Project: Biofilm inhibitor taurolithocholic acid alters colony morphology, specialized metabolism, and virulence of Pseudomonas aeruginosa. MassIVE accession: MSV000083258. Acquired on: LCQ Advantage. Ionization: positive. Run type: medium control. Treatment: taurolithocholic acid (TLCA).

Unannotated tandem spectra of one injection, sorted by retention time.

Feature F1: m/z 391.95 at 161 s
[112.16:19]
[112.76:24]
[149.00:999]
[150.14:31]
[166.73:434]
[167.82:11]
[180.68:16]
[259.64:21]
[260.46:159]
[261.52:11]
[277.84:25]
[278.73:604]
[279.79:23]

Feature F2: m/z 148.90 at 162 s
[87.88:32]
[105.84:20]
[115.71:14]
[116.63:999]
[120.68:102]
[129.93:272]
[130.81:117]
[134.46:345]
[148.79:23]

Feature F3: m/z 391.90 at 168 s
[111.93:11]
[112.68:17]
[148.26:14]
[149.02:999]
[150.03:40]
[166.76:567]
[180.73:14]
[259.60:19]
[260.45:221]
[278.70:665]
[279.70:20]
[335.38:15]
[354.39:12]

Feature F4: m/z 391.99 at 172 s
[112.51:24]
[148.13:12]
[148.96:999]
[149.98:14]
[162.91:12]
[165.53:22]
[166.74:605]
[167.56:27]
[259.35:24]
[260.50:158]
[277.39:10]
[278.08:16]
[278.78:638]
[279.84:22]
[374.55:14]

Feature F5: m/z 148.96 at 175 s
[83.00:40]
[84.89:55]
[116.66:999]
[120.84:45]
[129.93:346]
[133.92:18]
[134.66:346]
[148.69:62]

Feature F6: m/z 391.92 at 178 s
[112.56:33]
[148.97:999]
[149.75:17]
[162.93:33]
[166.12:23]
[166.76:519]
[259.45:31]
[260.42:156]
[278.76:553]
[279.84:28]

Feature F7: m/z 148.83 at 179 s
[115.47:61]
[116.73:999]
[120.63:26]
[126.87:24]
[129.86:156]
[130.82:29]
[134.56:372]

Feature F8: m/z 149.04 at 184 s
[58.65:31]
[84.43:39]
[115.40:59]
[116.56:999]
[119.63:33]
[129.85:86]
[134.46:326]

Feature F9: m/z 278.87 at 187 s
[115.24:60]
[144.65:151]
[148.83:714]
[149.47:94]
[165.64:65]
[166.76:999]
[167.69:205]
[203.98:72]
[204.70:819]
[220.76:71]
[224.38:309]
[232.84:182]
[234.56:46]
[249.96:214]
[251.03:108]
[260.71:73]
[264.60:48]
[266.07:202]
[279.01:92]

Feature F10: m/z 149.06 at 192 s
[72.57:30]
[116.03:60]
[116.64:999]
[118.79:12]
[129.84:149]
[130.89:31]
[133.75:85]
[134.56:355]
[138.76:24]

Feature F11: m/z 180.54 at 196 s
[104.75:112]
[119.31:80]
[121.17:29]
[122.95:699]
[124.03:109]
[133.88:26]
[147.50:262]
[149.16:253]
[151.77:157]
[161.43:123]
[162.25:127]
[162.88:999]
[165.68:402]
[180.82:197]

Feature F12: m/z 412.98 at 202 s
[185.14:121]
[188.81:79]
[198.10:52]
[244.92:120]
[300.87:858]
[301.98:167]
[313.35:22]
[314.88:550]
[340.30:395]
[342.32:118]
[356.86:47]
[379.74:26]
[381.57:125]
[384.05:250]
[384.65:147]
[388.83:293]
[398.25:250]
[413.21:999]

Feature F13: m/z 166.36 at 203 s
[73.26:68]
[104.78:534]
[105.70:64]
[119.58:62]
[133.57:407]
[134.69:224]
[138.66:204]
[147.58:154]
[148.84:999]
[151.26:160]
[152.69:375]
[166.41:42]

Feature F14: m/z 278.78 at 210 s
[131.72:76]
[148.91:559]
[166.73:583]
[177.19:201]
[204.35:999]
[204.99:221]
[236.41:30]
[242.88:78]
[246.72:43]
[249.15:137]
[260.72:264]
[261.79:216]
[263.81:104]
[267.73:45]

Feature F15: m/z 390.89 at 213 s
[112.64:62]
[149.01:999]
[165.92:28]
[166.73:415]
[215.83:11]
[260.07:81]
[260.75:59]
[278.70:654]

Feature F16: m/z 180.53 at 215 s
[86.71:111]
[104.95:182]
[120.30:226]
[122.88:162]
[140.28:56]
[148.89:391]
[151.38:171]
[153.35:78]
[162.03:90]
[162.78:999]
[165.61:137]
[166.92:46]

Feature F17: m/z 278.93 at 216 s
[149.01:200]
[166.70:791]
[188.66:139]
[198.77:56]
[204.78:999]
[215.05:381]
[230.48:116]
[232.96:36]
[246.72:35]
[253.77:211]
[261.04:203]
[261.81:142]
[264.33:156]
[269.76:141]
[279.21:120]

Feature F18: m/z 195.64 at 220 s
[118.86:49]
[132.61:137]
[135.19:26]
[138.86:45]
[148.84:150]
[162.90:371]
[163.67:999]
[166.69:359]
[167.80:125]
[176.73:18]
[178.77:32]
[179.39:70]
[180.51:296]
[181.55:329]
[195.49:202]

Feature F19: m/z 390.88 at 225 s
[112.64:34]
[148.97:999]
[149.63:24]
[163.07:19]
[166.09:23]
[166.75:500]
[242.54:12]
[260.38:136]
[277.99:30]
[278.73:541]
[327.77:18]
[346.91:14]
[367.34:15]

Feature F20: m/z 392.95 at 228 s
[112.48:52]
[113.66:15]
[149.05:999]
[150.11:570]
[150.96:45]
[163.01:54]
[166.74:604]
[167.64:300]
[179.22:163]
[258.94:21]
[260.92:135]
[261.62:117]
[262.47:34]
[274.79:49]
[278.63:263]
[279.66:692]
[292.65:95]
[335.67:48]
[346.65:52]
[347.92:19]
[360.55:82]
[364.66:52]
[378.04:37]

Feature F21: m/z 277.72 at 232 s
[86.83:145]
[152.74:179]
[168.74:999]
[205.67:179]
[207.09:124]
[209.48:160]
[211.50:577]
[215.12:146]
[219.74:209]
[231.92:232]
[234.65:51]
[236.11:141]
[245.19:214]
[249.09:130]
[253.62:577]
[259.78:569]
[263.46:84]
[277.42:462]

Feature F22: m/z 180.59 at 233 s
[81.07:35]
[104.67:138]
[122.63:47]
[135.33:120]
[148.16:100]
[149.14:39]
[152.31:41]
[162.78:999]
[165.17:77]
[166.16:228]
[166.94:64]

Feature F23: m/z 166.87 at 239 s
[74.42:73]
[80.42:60]
[84.94:143]
[106.97:133]
[119.39:30]
[130.94:94]
[134.16:248]
[134.85:62]
[138.67:19]
[147.84:180]
[148.70:270]
[152.55:999]

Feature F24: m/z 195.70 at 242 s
[138.98:28]
[150.69:39]
[162.68:133]
[163.78:999]
[166.82:82]
[176.96:13]
[178.39:34]
[179.01:47]
[181.36:643]
[183.61:26]
[195.71:44]

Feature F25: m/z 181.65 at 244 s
[88.03:125]
[104.84:270]
[121.10:69]
[122.79:356]
[124.39:162]
[145.98:55]
[146.97:148]
[148.65:416]
[149.58:77]
[150.71:31]
[162.85:279]
[164.48:256]
[166.55:627]
[167.62:999]
[181.46:62]

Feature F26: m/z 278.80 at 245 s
[146.83:113]
[148.99:999]
[149.66:31]
[165.96:324]
[166.86:416]
[172.61:37]
[180.87:33]
[189.43:52]
[197.07:103]
[202.51:100]
[204.63:352]
[222.48:92]
[232.67:97]
[252.60:43]
[259.65:109]
[260.84:53]
[265.46:36]

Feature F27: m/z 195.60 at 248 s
[88.99:47]
[101.78:35]
[130.71:103]
[132.81:15]
[148.59:69]
[149.50:24]
[150.68:30]
[162.62:293]
[163.71:999]
[177.08:106]
[179.28:249]
[180.30:95]
[181.23:659]
[181.88:18]

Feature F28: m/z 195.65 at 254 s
[88.91:36]
[102.92:30]
[113.05:19]
[132.79:22]
[134.92:120]
[137.85:13]
[161.77:62]
[162.50:53]
[163.15:121]
[163.75:999]
[166.64:22]
[177.03:73]
[178.20:29]
[179.01:97]
[179.69:91]
[180.65:219]
[181.42:459]
[192.31:117]

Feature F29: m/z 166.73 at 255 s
[78.69:68]
[107.24:83]
[120.04:344]
[120.68:140]
[122.58:40]
[131.04:140]
[134.31:657]
[138.74:73]
[145.60:128]
[148.05:344]
[148.68:75]
[151.74:140]
[152.60:999]

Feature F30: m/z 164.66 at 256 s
[87.87:21]
[89.85:21]
[90.59:24]
[99.81:38]
[102.66:22]
[103.50:41]
[104.95:27]
[117.58:93]
[119.70:58]
[121.89:16]
[131.61:436]
[132.64:242]
[133.59:426]
[135.74:38]
[148.35:10]
[149.64:999]
[150.57:207]
[164.57:83]

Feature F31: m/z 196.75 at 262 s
[94.73:17]
[131.50:30]
[151.03:20]
[160.01:12]
[163.72:999]
[164.72:182]
[179.01:42]
[179.97:15]
[181.36:707]
[182.08:17]
[183.71:22]

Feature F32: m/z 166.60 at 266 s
[74.78:93]
[95.03:92]
[105.43:256]
[119.04:191]
[133.65:304]
[134.66:707]
[137.72:201]
[142.74:43]
[148.88:999]
[150.75:135]
[152.47:144]

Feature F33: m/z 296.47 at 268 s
[105.91:126]
[106.93:190]
[195.05:42]
[228.83:404]
[252.63:330]
[260.99:80]
[262.78:391]
[267.94:460]
[268.97:381]
[269.84:175]
[270.57:352]
[278.70:44]
[279.32:46]
[281.28:999]
[284.65:127]

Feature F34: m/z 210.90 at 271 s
[148.84:999]
[150.69:145]
[158.87:395]
[164.88:409]
[174.22:63]
[178.69:599]
[179.79:35]
[182.84:93]
[184.86:66]
[192.59:177]
[196.52:107]

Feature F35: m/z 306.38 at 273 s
[177.44:196]
[227.40:248]
[228.01:33]
[259.83:68]
[261.32:355]
[277.66:63]
[278.74:314]
[288.98:260]
[291.44:999]
[292.62:73]
[296.23:118]
[306.30:952]

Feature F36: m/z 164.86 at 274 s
[88.87:60]
[102.30:60]
[103.75:47]
[104.83:310]
[117.64:270]
[118.70:97]
[120.95:24]
[126.48:77]
[128.02:45]
[131.58:361]
[132.69:979]
[133.67:503]
[136.87:14]
[145.51:55]
[149.67:713]
[150.51:999]

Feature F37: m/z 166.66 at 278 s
[73.77:203]
[104.85:895]
[110.69:107]
[119.86:999]
[120.54:292]
[122.83:502]
[132.87:288]
[133.53:12]
[134.58:329]
[148.18:266]
[148.99:502]
[152.51:397]
[165.15:174]

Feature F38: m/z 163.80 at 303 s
[60.58:349]
[72.73:85]
[78.47:155]
[88.98:38]
[104.78:155]
[106.56:337]
[117.19:48]
[118.76:280]
[119.84:135]
[125.57:64]
[129.15:44]
[130.46:88]
[131.69:362]
[133.65:544]
[134.84:74]
[136.61:52]
[144.72:186]
[149.42:999]

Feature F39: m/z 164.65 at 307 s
[81.93:128]
[100.76:27]
[104.72:79]
[105.87:57]
[107.70:57]
[117.74:300]
[118.88:82]
[119.51:52]
[121.85:79]
[128.97:120]
[130.98:87]
[131.69:279]
[132.77:376]
[133.70:402]
[135.61:70]
[146.16:178]
[149.81:999]
[150.71:82]

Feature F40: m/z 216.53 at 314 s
[112.81:53]
[126.59:65]
[130.83:91]
[143.85:134]
[157.06:90]
[158.52:405]
[197.93:999]
[198.92:503]
[199.91:209]
[200.82:147]
[202.40:800]
[206.75:146]
